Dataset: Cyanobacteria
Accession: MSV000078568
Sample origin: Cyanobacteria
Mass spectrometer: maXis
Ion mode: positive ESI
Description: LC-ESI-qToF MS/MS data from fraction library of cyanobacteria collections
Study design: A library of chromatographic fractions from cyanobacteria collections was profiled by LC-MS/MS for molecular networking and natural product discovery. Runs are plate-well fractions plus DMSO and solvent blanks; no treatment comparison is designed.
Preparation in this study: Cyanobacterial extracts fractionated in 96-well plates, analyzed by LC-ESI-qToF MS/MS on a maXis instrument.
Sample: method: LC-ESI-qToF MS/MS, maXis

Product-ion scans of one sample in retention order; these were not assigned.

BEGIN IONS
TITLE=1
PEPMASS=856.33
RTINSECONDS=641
856.63 4
856.56 4
856.08 5
854.11 4
830.06 4
719.86 6
630.46 4
576.40 4
553.26 4
537.89 4
533.35 6
528.67 5
524.85 4
454.32 5
444.46 4
442.30 39
441.30 100
440.50 6
439.50 14
438.50 22
437.91 4
431.84 4
399.21 4
362.92 8
352.91 5
345.03 4
315.17 4
310.00 5
284.71 4
265.97 4
239.13 4
226.95 7
167.10 4
137.96 4
135.01 4
102.83 4
END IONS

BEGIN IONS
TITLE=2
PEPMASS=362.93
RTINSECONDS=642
363.17 39
363.13 7
362.99 5
362.69 19
361.23 12
361.15 24
361.11 10
360.23 5
360.16 6
326.58 5
297.14 6
294.93 6
256.96 6
228.96 7
227.96 8
226.99 6
226.95 86
226.81 7
218.80 5
197.73 7
184.88 7
176.01 6
158.96 100
149.02 5
129.25 7
122.61 5
90.98 7
END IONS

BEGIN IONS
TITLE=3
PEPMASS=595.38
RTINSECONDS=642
595.38 100
593.62 8
593.46 11
593.35 13
593.31 9
592.38 11
560.33 9
547.28 8
533.29 8
526.31 12
526.28 14
512.93 9
505.42 10
469.26 11
456.84 11
436.94 8
392.93 9
388.94 8
387.17 8
383.91 8
362.93 13
349.25 9
320.86 8
294.94 14
287.15 8
283.27 9
282.33 11
266.51 9
252.89 9
226.95 8
218.92 8
215.09 8
214.12 8
185.89 9
185.08 9
184.89 15
END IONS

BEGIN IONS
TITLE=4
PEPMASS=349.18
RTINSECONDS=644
349.27 5
349.18 100
347.25 4
347.19 4
347.15 9
307.21 4
284.82 4
278.90 5
252.78 6
218.24 4
160.13 11
END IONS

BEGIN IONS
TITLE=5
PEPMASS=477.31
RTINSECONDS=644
477.31 45
477.24 61
477.16 54
475.80 54
475.52 56
475.48 56
475.32 90
475.28 100
474.30 42
460.51 59
460.27 70
459.27 94
443.25 71
441.29 85
396.32 67
364.95 70
362.93 91
337.15 64
307.19 56
305.15 68
303.13 51
298.97 56
288.47 74
270.99 49
238.91 56
226.95 42
201.90 51
143.14 59
133.09 58
END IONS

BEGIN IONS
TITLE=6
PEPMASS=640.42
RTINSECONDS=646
640.54 14
640.41 100
638.69 11
637.39 11
591.28 11
572.31 11
569.31 20
553.28 12
529.32 12
498.89 13
488.78 12
447.91 12
439.95 12
430.90 12
405.12 11
388.84 14
378.90 11
371.82 11
371.17 11
343.84 15
341.17 13
332.81 11
327.12 14
304.97 12
298.92 12
265.97 15
202.99 12
200.96 12
197.98 11
181.47 11
171.06 13
165.01 12
158.98 12
150.35 14
109.10 12
77.76 12
END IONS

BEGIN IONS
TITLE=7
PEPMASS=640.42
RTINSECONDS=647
640.62 18
640.41 100
638.39 16
637.87 16
637.53 35
606.40 16
569.32 38
520.81 15
509.56 19
503.03 16
481.32 15
447.95 17
443.25 20
408.17 15
401.98 18
401.87 18
387.25 20
371.16 16
367.26 16
362.92 23
306.90 16
303.06 18
255.23 17
252.87 17
242.96 21
236.42 16
231.20 18
228.97 22
224.97 15
189.09 23
182.90 20
108.08 14
END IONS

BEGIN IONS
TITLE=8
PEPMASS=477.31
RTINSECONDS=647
477.42 52
477.30 85
477.22 100
475.80 63
475.43 54
475.37 48
475.24 52
474.82 51
474.32 62
459.28 38
446.28 51
441.28 76
436.99 44
399.24 52
369.19 59
337.15 52
288.19 61
286.81 47
241.12 52
224.89 49
135.01 67
END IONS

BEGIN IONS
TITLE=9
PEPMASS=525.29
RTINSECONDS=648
525.59 7
525.55 5
525.35 5
525.28 99
525.18 4
523.60 48
523.54 4
523.30 6
523.21 5
522.84 6
522.59 100
522.35 8
488.79 4
480.50 6
456.91 5
456.84 5
456.32 11
455.31 20
420.90 5
412.80 5
390.85 5
389.86 4
388.85 10
327.22 4
327.08 5
325.06 7
321.87 7
320.86 21
256.96 5
254.26 5
245.07 4
226.95 8
210.22 5
186.89 5
184.89 11
140.04 4
END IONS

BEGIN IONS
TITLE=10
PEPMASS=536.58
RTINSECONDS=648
536.61 55
536.57 100
536.31 16
520.60 8
516.84 8
506.31 9
493.55 8
492.54 8
459.03 8
453.78 11
447.76 8
430.91 11
421.31 8
420.79 14
410.20 13
400.85 8
362.92 13
336.92 9
333.94 9
332.92 8
326.38 8
298.91 8
281.04 8
267.96 10
265.96 32
264.92 8
259.08 9
227.03 10
226.95 16
199.10 8
198.96 10
197.96 8
173.08 8
122.10 8
108.08 9
59.94 9
END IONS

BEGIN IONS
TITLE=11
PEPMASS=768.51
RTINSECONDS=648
768.79 13
768.54 18
766.52 11
765.64 19
765.54 15
765.49 13
764.64 11
748.01 10
744.67 11
731.99 14
702.85 11
699.46 10
678.43 10
657.42 11
635.88 15
634.88 31
620.41 10
605.73 10
566.89 21
540.86 10
517.34 10
498.90 14
494.33 13
492.90 11
491.32 10
430.91 22
368.94 10
363.93 11
362.92 29
349.29 10
335.11 11
247.20 9
227.95 11
226.95 100
208.13 9
158.97 16
END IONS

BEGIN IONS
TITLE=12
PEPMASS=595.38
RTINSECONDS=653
595.72 7
595.38 100
592.37 8
575.43 6
563.31 7
526.27 16
525.29 15
514.23 6
509.64 8
507.33 7
506.57 7
494.58 8
492.29 8
482.75 6
479.54 7
467.14 7
461.78 9
458.95 6
457.84 6
455.32 6
441.77 8
414.78 7
362.92 6
320.89 6
294.94 10
283.17 6
258.12 8
257.14 8
252.87 11
226.95 13
226.24 8
201.10 6
188.03 6
173.07 7
158.96 6
134.96 7
END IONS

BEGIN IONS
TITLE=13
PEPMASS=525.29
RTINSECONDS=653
525.59 8
525.28 100
523.60 48
523.40 5
523.29 5
522.59 82
522.54 5
522.32 6
522.12 5
519.32 5
506.53 5
505.31 5
489.37 5
487.25 5
485.01 5
481.51 9
480.51 13
460.97 6
456.33 11
455.32 10
425.73 8
390.83 5
388.85 7
322.97 5
320.86 8
311.93 5
307.97 5
292.22 5
283.30 6
275.05 5
270.31 5
252.87 10
186.88 5
184.89 15
182.90 7
158.96 6
END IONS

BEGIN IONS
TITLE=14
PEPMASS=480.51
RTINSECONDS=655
480.51 100
480.44 8
478.32 16
477.30 7
477.23 9
463.85 9
442.34 7
442.30 24
441.34 7
441.30 25
422.42 7
419.30 8
413.26 7
399.25 9
347.79 8
326.35 7
316.17 10
299.12 7
284.30 7
274.94 9
266.88 7
257.26 17
256.26 8
240.27 7
232.14 9
231.08 9
228.23 7
222.10 7
209.04 7
200.20 8
174.94 7
140.14 10
139.15 8
127.04 7
116.11 7
97.10 8
END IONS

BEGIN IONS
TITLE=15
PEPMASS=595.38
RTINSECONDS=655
595.38 100
593.41 6
593.31 6
592.86 6
592.34 9
551.83 7
546.94 6
526.29 11
525.29 27
518.14 7
509.29 6
490.87 6
469.89 7
469.24 14
456.84 9
430.91 6
391.07 7
388.86 10
362.94 6
327.94 6
321.85 7
320.86 6
312.17 6
309.25 6
303.14 6
282.28 7
267.29 8
253.88 6
252.87 7
226.95 18
226.25 8
199.09 7
184.89 10
164.61 6
158.99 8
86.00 8
END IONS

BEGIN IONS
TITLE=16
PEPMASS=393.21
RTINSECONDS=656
393.36 6
393.21 100
393.14 5
391.33 4
391.14 4
391.11 4
373.23 5
256.96 4
252.87 4
249.14 4
226.95 12
195.26 4
189.97 4
178.07 4
173.11 5
158.96 4
156.99 4
149.02 5
129.99 4
END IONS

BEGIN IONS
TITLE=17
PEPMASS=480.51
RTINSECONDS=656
480.51 100
478.65 6
478.34 6
477.29 6
477.22 6
471.18 7
461.42 6
442.32 9
442.29 17
441.29 20
439.13 6
415.28 7
412.19 6
411.17 7
410.45 9
369.40 6
352.73 6
347.95 8
312.33 6
293.17 6
289.17 7
285.30 6
284.29 13
270.27 7
256.29 8
256.26 7
232.09 6
226.94 7
189.01 6
186.18 6
154.64 7
149.02 8
129.99 6
105.82 6
73.17 10
61.61 7
END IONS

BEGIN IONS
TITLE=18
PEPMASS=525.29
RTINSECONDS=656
525.29 100
525.19 9
523.60 25
523.46 6
522.94 7
522.60 55
522.28 7
482.51 6
481.51 13
480.51 17
466.29 7
463.73 7
461.22 7
458.96 8
457.33 7
456.32 13
455.81 7
455.31 23
439.16 8
438.16 8
414.80 6
389.85 8
388.85 18
330.04 8
321.85 7
320.87 6
310.89 6
284.30 8
258.27 7
239.15 8
226.95 13
226.25 9
210.12 10
188.11 11
184.89 7
149.09 7
END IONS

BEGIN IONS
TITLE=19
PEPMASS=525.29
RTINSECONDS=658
525.57 8
525.29 100
523.60 51
523.32 10
523.29 7
522.59 95
522.35 13
518.81 9
496.37 12
492.80 8
483.54 7
481.52 18
480.52 25
457.84 7
456.94 9
456.31 21
455.31 29
455.28 14
455.24 7
448.64 7
388.85 25
341.18 7
293.25 9
287.15 8
282.32 8
270.33 20
255.29 8
252.87 12
226.26 9
221.85 8
189.10 7
185.89 7
184.89 14
177.12 12
155.07 7
108.09 9
END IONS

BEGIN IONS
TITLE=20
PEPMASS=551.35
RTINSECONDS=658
551.74 8
551.63 13
551.35 100
503.25 9
492.54 12
491.76 8
482.27 13
481.26 15
475.45 9
469.22 10
465.25 16
425.23 9
414.23 9
338.38 9
333.95 9
329.27 8
298.35 9
287.14 14
271.17 9
269.95 8
265.97 9
261.13 8
255.29 9
245.10 9
226.95 8
219.17 10
210.12 10
200.96 8
200.11 8
171.06 10
163.04 9
158.96 10
129.99 9
122.10 19
112.04 9
90.98 10
END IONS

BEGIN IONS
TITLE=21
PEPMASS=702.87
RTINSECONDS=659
700.95 9
700.45 11
699.91 11
699.47 9
686.72 10
569.30 16
567.91 10
566.89 23
562.97 10
561.69 13
537.93 9
499.90 9
498.90 30
497.84 11
482.52 11
468.79 10
441.30 9
431.91 9
430.92 69
402.94 12
391.93 10
362.93 23
362.63 13
348.96 8
340.17 10
313.88 9
290.89 9
271.08 24
265.97 17
231.02 11
228.95 10
226.95 100
189.08 10
158.96 24
106.04 11
80.16 9
END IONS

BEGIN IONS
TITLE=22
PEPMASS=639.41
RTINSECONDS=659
639.69 8
639.41 100
637.36 8
636.61 9
591.29 9
569.31 9
566.89 7
549.62 6
473.95 6
437.15 13
432.92 9
430.92 6
406.92 7
401.94 14
375.21 7
355.26 7
330.13 7
310.88 7
310.19 6
300.96 7
299.32 9
294.94 7
287.15 8
284.29 8
283.26 6
266.97 8
259.12 10
252.27 8
242.93 6
238.43 8
229.11 7
226.95 6
197.97 7
158.97 8
156.07 6
102.07 10
END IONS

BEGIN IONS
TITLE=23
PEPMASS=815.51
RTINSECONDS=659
815.52 100
815.44 11
815.32 8
813.58 14
813.46 10
793.75 10
729.41 9
715.98 8
706.48 9
639.76 9
619.40 9
583.88 9
547.81 8
539.34 11
523.32 10
514.90 8
466.65 11
460.03 8
455.32 11
447.29 8
441.30 8
406.94 8
395.25 9
389.25 8
345.21 11
338.73 10
320.88 10
280.18 9
270.98 9
226.95 31
198.95 8
186.12 11
174.12 9
173.11 8
161.11 8
158.96 8
END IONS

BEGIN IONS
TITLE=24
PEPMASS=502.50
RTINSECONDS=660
502.49 100
502.26 10
500.79 9
500.52 14
499.36 10
468.78 9
437.23 32
419.21 12
393.21 9
389.84 10
388.85 10
381.20 10
363.93 10
359.18 11
354.23 8
329.16 12
321.86 10
320.86 20
306.90 9
305.16 10
299.12 10
296.95 9
276.66 9
227.95 18
226.95 34
210.13 11
207.97 9
184.89 22
182.89 12
175.02 9
166.31 8
158.96 11
153.46 9
135.09 9
130.99 9
129.99 8
END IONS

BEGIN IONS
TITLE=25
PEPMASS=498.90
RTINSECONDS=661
498.51 7
497.37 9
497.21 8
496.84 8
496.31 7
496.24 10
495.56 10
463.78 7
463.27 8
458.95 7
456.31 14
455.31 59
434.03 6
415.25 6
411.26 8
388.83 6
381.85 8
367.32 6
364.94 6
363.93 9
362.93 9
294.94 9
271.12 7
268.96 6
265.96 11
230.76 7
228.94 8
227.95 14
226.95 100
215.44 9
200.17 7
195.67 7
158.96 35
83.84 7
82.72 7
77.43 6
END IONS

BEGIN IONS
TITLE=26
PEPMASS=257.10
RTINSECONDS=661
257.14 19
257.10 100
241.79 9
239.15 7
189.94 12
189.09 8
188.12 8
187.06 5
183.21 12
151.23 8
132.63 10
100.37 8
END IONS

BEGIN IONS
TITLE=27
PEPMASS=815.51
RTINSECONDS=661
815.69 11
815.51 100
815.14 9
813.76 9
812.54 9
812.04 10
805.18 7
794.52 8
770.91 8
728.37 8
721.49 8
707.98 9
670.42 10
605.96 8
591.40 10
576.86 8
563.38 8
551.90 10
536.25 8
535.28 7
505.34 12
476.85 9
465.99 10
444.88 9
395.79 12
385.23 11
344.71 10
304.97 7
278.19 8
237.15 8
233.18 7
226.95 20
184.89 10
158.97 12
147.12 7
129.99 8
END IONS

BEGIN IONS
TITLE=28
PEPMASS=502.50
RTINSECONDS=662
502.49 100
502.33 5
502.28 5
500.79 3
500.52 8
500.29 7
465.18 3
460.94 4
459.08 3
455.33 3
438.24 4
437.23 9
433.22 4
390.19 3
388.85 8
362.92 4
338.76 4
325.06 3
321.86 3
320.86 10
320.14 4
276.16 3
275.06 3
265.96 5
257.10 3
254.13 3
243.12 3
228.96 3
227.95 5
226.95 15
221.13 3
216.92 3
186.61 4
184.89 5
120.98 3
91.05 3
END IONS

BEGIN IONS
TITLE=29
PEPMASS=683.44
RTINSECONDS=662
683.43 100
683.09 7
681.49 9
664.62 7
660.47 9
646.93 8
614.34 8
613.32 14
605.42 8
591.41 7
533.34 6
504.81 8
482.77 6
480.74 6
430.28 9
412.02 7
401.82 7
362.94 6
346.79 6
317.71 8
311.29 8
283.26 6
271.15 6
269.95 6
269.01 6
267.83 9
261.13 6
252.88 12
243.94 6
232.09 10
226.95 19
186.13 9
182.89 7
158.98 11
122.10 7
89.04 6
END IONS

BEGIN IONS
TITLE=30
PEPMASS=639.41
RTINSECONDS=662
639.41 100
639.10 7
637.42 7
637.31 10
636.74 9
602.62 7
573.34 10
571.33 10
570.31 12
569.31 10
541.49 11
533.89 9
513.25 7
505.13 7
499.91 6
497.28 7
456.32 7
443.98 9
434.84 9
432.96 7
419.23 8
363.93 9
362.93 7
315.19 9
313.20 7
311.31 6
294.94 9
283.26 8
249.07 7
246.06 7
228.95 6
220.10 7
216.93 8
200.95 6
158.96 7
135.02 11
END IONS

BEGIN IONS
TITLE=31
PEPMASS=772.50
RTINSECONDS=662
772.86 12
772.60 12
772.49 50
770.85 12
770.69 8
769.46 9
768.98 9
758.51 8
702.85 14
686.41 8
661.83 9
634.87 10
567.89 8
567.40 9
566.89 12
551.06 8
533.85 9
498.90 32
482.58 8
460.80 8
431.28 9
430.91 20
401.94 8
362.93 25
287.30 8
270.99 8
269.84 8
268.17 9
265.96 8
244.16 8
233.17 8
227.95 13
226.95 100
226.69 8
217.93 9
158.96 20
END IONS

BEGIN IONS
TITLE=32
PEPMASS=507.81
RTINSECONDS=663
507.80 100
506.22 43
505.31 50
505.19 31
504.81 42
504.46 31
477.85 29
469.32 29
466.50 32
465.24 33
463.14 32
454.50 30
449.78 40
449.20 36
442.30 53
441.29 80
438.24 38
437.24 88
373.21 40
365.66 29
355.37 29
315.16 33
300.99 35
299.14 35
296.36 46
283.17 31
282.31 33
265.96 35
256.30 44
254.14 44
242.28 29
240.27 33
226.95 37
206.98 31
177.16 48
83.70 32
END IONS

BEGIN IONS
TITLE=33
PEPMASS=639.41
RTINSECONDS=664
639.41 100
639.33 8
639.26 6
639.21 7
637.62 5
637.38 11
636.53 5
626.95 11
582.83 6
572.49 7
570.32 5
569.32 31
554.28 5
533.60 7
511.34 6
488.86 6
469.91 5
468.25 7
440.16 6
402.27 6
401.95 6
393.21 7
363.93 6
362.92 6
311.29 5
305.18 5
298.03 8
283.25 9
280.29 7
230.66 5
227.95 5
226.95 5
158.96 6
130.99 6
129.99 5
60.23 7
END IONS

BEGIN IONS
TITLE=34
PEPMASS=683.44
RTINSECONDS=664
683.43 100
680.58 6
679.44 6
641.41 9
635.46 7
618.30 6
614.34 7
599.39 7
599.33 6
573.33 7
550.23 6
548.78 7
540.36 7
533.30 6
510.43 7
496.26 6
491.30 7
447.22 6
446.79 9
432.37 6
431.91 7
418.86 6
380.25 9
362.92 8
340.18 6
312.29 8
308.89 6
297.11 7
294.94 8
275.93 7
247.07 6
233.81 9
226.95 7
205.14 8
158.97 9
129.99 7
END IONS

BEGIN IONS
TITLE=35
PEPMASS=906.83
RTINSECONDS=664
904.63 15
904.57 43
904.08 9
903.56 33
893.10 11
889.35 10
888.59 9
887.07 9
886.46 10
771.85 9
770.85 24
724.76 9
704.87 13
703.87 10
702.86 40
657.43 9
634.87 36
608.89 10
604.91 9
578.61 10
566.89 23
502.99 10
498.89 13
430.90 17
362.93 17
347.22 9
310.20 11
301.17 11
265.96 15
253.07 9
244.17 9
227.95 17
226.95 100
158.96 10
90.98 9
74.57 9
END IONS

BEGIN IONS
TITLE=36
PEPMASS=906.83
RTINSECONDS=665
906.85 12
906.61 15
904.56 47
903.56 35
892.85 11
892.60 12
838.83 12
821.36 11
770.86 32
702.86 33
693.45 11
657.45 10
637.41 10
635.38 11
634.87 37
566.89 18
538.91 11
519.13 9
498.90 26
488.24 9
480.40 9
469.93 12
462.94 10
430.92 28
427.29 10
381.75 11
362.93 17
325.06 11
321.88 10
321.21 11
292.31 11
258.17 11
226.95 100
187.13 10
158.96 15
128.12 11
END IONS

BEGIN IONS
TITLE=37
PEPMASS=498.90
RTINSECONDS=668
499.28 8
497.28 16
496.82 6
496.24 5
495.36 4
495.13 4
459.84 3
458.95 11
456.31 9
455.31 14
437.24 4
433.20 4
430.91 6
392.29 3
388.88 5
373.14 3
364.93 4
363.93 5
362.92 19
357.25 3
333.67 4
332.15 3
320.86 6
306.90 3
304.97 3
294.94 7
265.96 7
261.13 4
252.87 5
245.06 4
228.95 3
227.95 5
226.95 100
184.89 9
158.96 12
147.99 3
END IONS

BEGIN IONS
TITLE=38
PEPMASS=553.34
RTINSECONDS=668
553.35 11
551.83 7
551.35 86
551.04 6
550.63 9
548.51 5
548.14 6
538.90 6
533.33 6
518.33 6
507.96 9
506.54 6
499.28 6
498.28 34
497.98 8
497.28 100
496.96 6
492.55 5
492.23 6
483.87 6
482.26 5
481.26 5
465.24 6
461.25 7
442.22 10
441.22 15
417.89 5
327.66 6
282.31 6
268.30 6
216.92 10
171.06 6
158.97 5
156.07 7
139.07 5
122.09 5
END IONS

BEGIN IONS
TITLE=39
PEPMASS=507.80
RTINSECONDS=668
507.80 100
505.82 48
505.38 42
505.30 82
505.17 34
504.50 58
504.46 34
480.50 31
469.32 83
464.74 30
459.26 39
449.80 38
442.30 50
441.29 84
439.22 36
438.24 30
437.24 30
354.11 31
333.95 29
333.71 35
316.19 28
301.18 30
300.95 30
283.31 30
254.89 42
254.28 41
237.01 37
235.13 35
210.12 34
208.14 54
188.10 50
155.14 39
144.08 37
138.02 38
90.98 31
END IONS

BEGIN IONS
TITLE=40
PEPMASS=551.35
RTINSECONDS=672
551.74 7
551.63 8
551.59 9
551.35 100
549.38 7
545.94 9
509.54 8
508.45 7
506.58 8
505.14 7
503.31 13
503.26 7
487.38 6
483.27 15
483.00 7
481.50 6
481.27 19
476.32 7
470.33 6
465.24 6
464.53 7
442.31 6
441.24 9
438.47 7
430.90 7
371.10 6
347.18 8
306.15 7
298.35 8
298.31 6
288.15 7
242.84 7
226.95 17
199.10 6
187.06 9
158.96 8
END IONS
